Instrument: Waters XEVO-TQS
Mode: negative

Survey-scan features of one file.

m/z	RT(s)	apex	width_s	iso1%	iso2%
221.572	71	7.7e6	79	-	-
256.142	71	5.1e6	74	-	-
223.429	74	1.1e7	66	-	-
449.725	74	6.2e6	71	-	-
61.771	74	4.2e6	55	-	-
61.963	74	4.0e6	63	-	-
326.049	74	3.4e6	69	-	-
136.104	76	1.1e7	11	-	-
135.911	76	1.0e7	11	-	-
136.168	76	8.9e6	11	-	-
136.040	76	8.6e6	16	-	-
450.558	76	8.2e6	69	-	-
135.975	76	7.6e6	11	-	-
135.719	76	6.3e6	13	-	-
136.232	76	6.2e6	11	-	-
135.847	76	5.6e6	11	-	-
61.899	76	5.2e6	69	-	-
256.398	76	4.6e6	66	-	-
450.814	76	4.1e6	61	-	-
61.643	76	3.5e6	32	-	-
150.637	79	4.6e6	74	-	-
478.723	79	4.4e6	69	-	-
477.955	82	6.6e6	74	-	-
256.014	82	5.2e6	58	-	-
478.531	82	5.0e6	69	-	-
478.595	82	5.0e6	66	-	-
150.573	82	4.5e6	50	-	-
146.731	82	3.9e6	47	-	-
325.473	84	8.5e6	84	-	-
478.275	84	7.8e6	69	-	-
478.083	84	7.7e6	71	-	-
478.211	84	7.0e6	74	-	-
62.155	84	4.7e6	50	-	-
147.051	84	4.4e6	47	-	-
61.835	84	4.2e6	58	-	-
326.113	84	4.0e6	37	-	-
339.557	84	3.6e6	55	-	-
201.022	84	3.3e6	18	-	-
450.494	87	7.1e6	74	-	-
478.339	87	6.6e6	74	-	-
339.493	87	6.5e6	37	-	-
338.597	87	5.9e6	79	-	-
338.661	87	5.6e6	82	-	-
256.334	87	5.5e6	66	-	-
325.665	87	4.7e6	55	-	-
450.686	87	4.7e6	66	-	-
217.411	87	4.3e6	16	-	-
215.298	87	3.6e6	29	-	-
225.221	87	3.2e6	32	-	-
450.109	90	9.7e6	74	-	-
478.019	90	7.6e6	66	-	-
225.797	90	7.3e6	61	-	-
216.194	90	4.4e6	37	-	-
451.454	90	3.7e6	34	-	-
325.921	90	3.3e6	16	-	-
133.607	92	1.3e7	13	-	-
450.173	92	1.0e7	76	-	-
450.302	92	9.1e6	76	-	-
133.543	92	8.5e6	13	-	-
134.375	92	7.9e6	11	-	-
284.246	92	6.9e6	76	-	-
133.479	92	6.0e6	11	-	-
451.006	92	4.3e6	55	-	-
223.172	92	4.1e6	32	-	-
127.973	92	3.8e6	29	-	-
146.667	92	3.7e6	37	-	-
450.045	95	8.4e6	76	-	-
225.989	95	7.2e6	63	-	-
283.926	95	6.6e6	76	-	-
478.659	95	5.3e6	66	-	-
451.198	95	4.5e6	66	-	-
451.262	95	4.0e6	47	-	-
477.699	95	3.4e6	29	-	-
311.646	95	2.5e6	32	-	-
450.237	98	1.2e7	74	-	-
449.981	98	9.2e6	76	-	-
150.765	98	6.1e6	76	-	-
451.070	98	5.1e6	58	-	-
477.763	98	4.6e6	71	-	-
62.027	98	4.6e6	47	-	-
313.118	98	4.1e6	24	-	-
146.795	98	3.8e6	55	-	-
365.227	98	3.7e6	26	-	-
146.475	98	2.6e6	21	-	-
256.270	100	4.6e6	63	-	-
326.241	100	3.9e6	45	-	-
479.171	100	3.0e6	26	-	-
450.366	103	1.0e7	76	-	-
477.891	103	5.8e6	76	-	-
256.078	103	5.4e6	79	-	-
151.277	103	5.1e6	63	-	-
146.603	103	3.6e6	34	-	-
179.447	103	3.6e6	37	-	-
326.305	103	3.3e6	18	-	-
449.917	105	1.1e7	76	-	-
449.789	105	7.4e6	76	-	-
478.147	105	7.0e6	66	-	-
478.467	105	5.7e6	69	-	-
298.970	105	2.4e6	26	-	-
325.601	108	5.9e6	79	-	-
